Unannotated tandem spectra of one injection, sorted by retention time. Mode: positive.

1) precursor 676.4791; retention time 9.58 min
105.0330	165
177.0902	999
178.0939	92
337.1032	340
337.3086	670
338.3104	168
365.1336	703
366.1375	146
377.1942	298
465.3552	70
537.4128	120
538.4164	92
659.4478	79
676.4763	119

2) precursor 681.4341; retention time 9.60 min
173.1526	56
177.0916	69
233.1712	40
337.1032	549
338.1049	183
364.7460	35
365.1345	999
366.1389	200
367.1373	101
565.9034	35
677.5150	43
678.4813	43
679.4706	38
681.4308	489

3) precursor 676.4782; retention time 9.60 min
105.0350	51
117.0902	62
167.1451	48
177.0883	272
309.2776	95
337.1028	759
337.3098	335
338.1042	101
365.1354	999
366.1347	252
406.3069	48
537.4108	61
674.0179	59
676.4789	114

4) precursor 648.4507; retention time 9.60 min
167.0671	95
213.0747	252
214.0764	178
233.1723	86
337.1029	782
338.1053	142
341.2705	81
356.2836	93
441.2744	90
455.3326	108
456.3344	86
535.3200	100
645.4686	86
648.4506	999

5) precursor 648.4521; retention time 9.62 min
122.0603	86
139.0728	86
142.0813	80
195.0658	129
213.0722	196
214.0791	156
232.1837	83
283.7400	83
337.1039	999
338.1054	189
456.3364	252
457.3401	103
646.4933	103
648.4508	946

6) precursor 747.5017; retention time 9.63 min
188.0784	84
189.0896	144
205.0862	272
223.0964	81
233.0774	107
251.0902	126
252.0980	90
351.1019	69
356.7821	64
365.1410	86
463.2261	66
744.5357	84
745.5429	81
747.5009	999

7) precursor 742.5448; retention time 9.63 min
105.0673	236
187.0728	351
205.0847	862
206.0893	156
223.0915	263
233.0806	263
251.0910	577
269.0997	999
311.1091	173
381.2242	362
382.2312	228
441.2470	156
494.3545	178
553.3753	200

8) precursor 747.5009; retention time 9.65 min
137.0597	90
187.0712	78
188.0795	56
205.0847	274
233.0812	111
251.0882	231
252.0929	110
269.1013	90
381.2271	56
382.2288	90
743.5182	62
744.5400	126
745.5461	113
747.4991	999

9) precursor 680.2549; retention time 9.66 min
157.1164	26
173.1518	30
231.1945	35
247.8844	26
293.6778	28
299.2369	26
337.1029	569
338.1076	116
365.1346	999
366.1386	281
367.1395	81
383.1384	32
661.4209	33
663.4612	29

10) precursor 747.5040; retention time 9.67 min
151.0972	66
153.0881	86
177.0894	75
188.0767	106
205.0852	293
206.0901	79
251.0922	152
269.1022	158
421.3575	68
424.2477	81
743.5353	70
744.5378	444
745.5372	128
747.5037	999

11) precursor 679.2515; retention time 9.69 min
117.0884	24
157.1002	23
197.1028	26
272.2002	27
300.7420	26
337.1039	553
337.8835	24
338.1058	137
339.1104	33
365.1343	999
366.1360	267
367.1457	50
676.5192	43
677.5146	24

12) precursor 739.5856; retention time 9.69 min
187.0755	252
205.0830	287
233.0787	376
244.1318	150
251.0895	182
269.1011	999
270.1024	161
308.1492	356
381.2261	586
404.2010	169
438.2847	278
550.4052	206
553.3702	213
665.4927	178

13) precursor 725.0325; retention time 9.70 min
117.0913	144
231.1924	130
250.1423	399
337.1017	364
365.1308	106
382.2271	122
452.3347	133
536.3960	114
721.3145	480
722.3184	538
722.5525	999
723.0494	633
723.3293	144
725.0256	505

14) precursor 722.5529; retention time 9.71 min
115.0722	86
115.1106	110
117.0922	128
250.1409	112
283.2600	112
311.2234	110
337.0993	110
345.1336	99
381.1129	110
714.0481	153
714.5439	99
719.8801	155
720.6299	169
722.5525	999

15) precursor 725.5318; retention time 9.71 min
115.1113	166
117.0907	134
173.1509	206
250.1417	140
337.1038	335
338.1084	94
365.1359	180
714.5476	116
722.3218	237
722.5486	889
723.0510	999
723.3256	123
723.5518	467
725.5285	990

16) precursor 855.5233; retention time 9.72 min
105.0317	46
173.1562	44
177.0884	126
311.2924	169
312.2936	63
377.1883	47
511.3983	40
546.2398	48
547.2487	39
733.4895	37
851.5671	70
852.5699	78
853.6538	67
855.5209	999

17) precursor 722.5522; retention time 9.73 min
115.1106	131
117.0896	93
173.1522	175
175.1330	86
231.1949	74
233.1723	93
283.2621	96
365.1316	61
381.1035	109
382.1106	77
715.8433	64
719.6098	62
720.5242	77
722.5515	999

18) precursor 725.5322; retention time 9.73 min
173.1525	177
337.1029	210
365.1331	147
381.1116	78
714.5373	97
721.3167	75
721.8700	73
722.3192	253
722.5500	860
722.6403	75
723.0526	999
723.3262	143
723.5548	507
725.5284	545

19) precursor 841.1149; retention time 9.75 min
111.0452	115
173.1546	155
231.1952	155
341.2667	500
346.1594	318
541.1188	337
543.1219	107
783.5599	107
837.5939	237
838.4572	133
838.6349	799
839.1326	999
839.4606	122
841.1089	951

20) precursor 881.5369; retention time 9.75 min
177.0891	116
217.0843	67
243.9468	67
244.1674	65
291.2198	60
337.3103	88
338.3094	100
408.2830	65
502.4557	63
877.6328	67
878.5858	63
878.7399	67
879.4848	65
881.5338	999

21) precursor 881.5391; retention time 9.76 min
105.0321	45
123.0407	40
177.0911	134
288.1541	32
337.3089	104
338.3129	36
345.1255	49
545.2366	52
629.1572	29
759.4910	29
877.5840	44
878.5916	95
879.5962	30
881.5363	999

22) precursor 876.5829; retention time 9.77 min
105.0320	384
117.0714	112
177.0896	999
178.0934	123
255.1585	157
337.3076	879
377.1944	429
537.4111	119
545.2344	157
577.2964	179
578.3087	130
665.4512	171
738.5349	119
876.5845	910

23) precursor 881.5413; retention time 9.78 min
105.0326	133
123.0441	104
230.9282	92
267.1546	96
285.2187	100
319.2360	92
337.3046	155
365.1259	126
508.2391	96
545.2408	255
599.2764	133
877.6255	122
878.5740	200
881.5375	999

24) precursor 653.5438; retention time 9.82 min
133.0633	251
161.0579	311
179.0679	182
207.0664	150
225.0740	999
243.0871	410
264.1204	170
282.1339	221
337.1032	933
338.1048	383
355.2096	718
356.2145	159
467.3354	856
468.3341	284

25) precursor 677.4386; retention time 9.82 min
117.0898	40
141.1137	48
173.1500	42
219.1133	40
233.1724	42
283.2613	55
284.2617	42
337.1033	446
338.1067	116
365.1357	999
366.1342	205
675.4648	42
675.5140	91
677.4390	238

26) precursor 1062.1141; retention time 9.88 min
98.0719	85
112.0855	115
141.1125	999
158.9660	75
167.1374	79
225.1459	88
265.0109	75
330.8525	75
344.7888	72
350.8697	72
368.7743	79
417.7861	79
1032.6210	105
1035.3572	82

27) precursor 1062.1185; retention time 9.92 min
98.0710	39
112.0844	119
121.1000	38
141.1127	999
142.1149	112
214.9200	56
230.8948	36
273.0718	36
430.9363	44
898.4827	35
903.9258	38
922.0172	34
962.6884	41
1042.0782	34

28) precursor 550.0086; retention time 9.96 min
115.9581	209
133.9670	139
508.9767	221
517.9717	99
525.9963	132
526.9913	999
527.4914	196
527.9913	139
534.4977	112
536.9968	107
537.5037	127
538.4989	808
539.0032	169
539.4968	162

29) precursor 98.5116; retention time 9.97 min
90.0076	999

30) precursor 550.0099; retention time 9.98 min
115.9587	278
133.9698	171
508.9863	97
517.9819	112
526.4859	109
526.9903	830
527.4932	469
534.0032	129
537.5007	206
537.9956	109
538.4981	999
539.0029	315
540.5035	114
545.9603	114

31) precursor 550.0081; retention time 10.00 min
115.9589	202
525.9948	103
526.9902	926
527.4917	373
527.9863	160
528.9893	110
536.9988	119
537.5024	115
538.4963	999
539.0011	316
539.5025	293
540.0018	105
540.4944	174
545.5231	108

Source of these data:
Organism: Homo sapiens
MS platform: maXis
Material: skin swab
Study: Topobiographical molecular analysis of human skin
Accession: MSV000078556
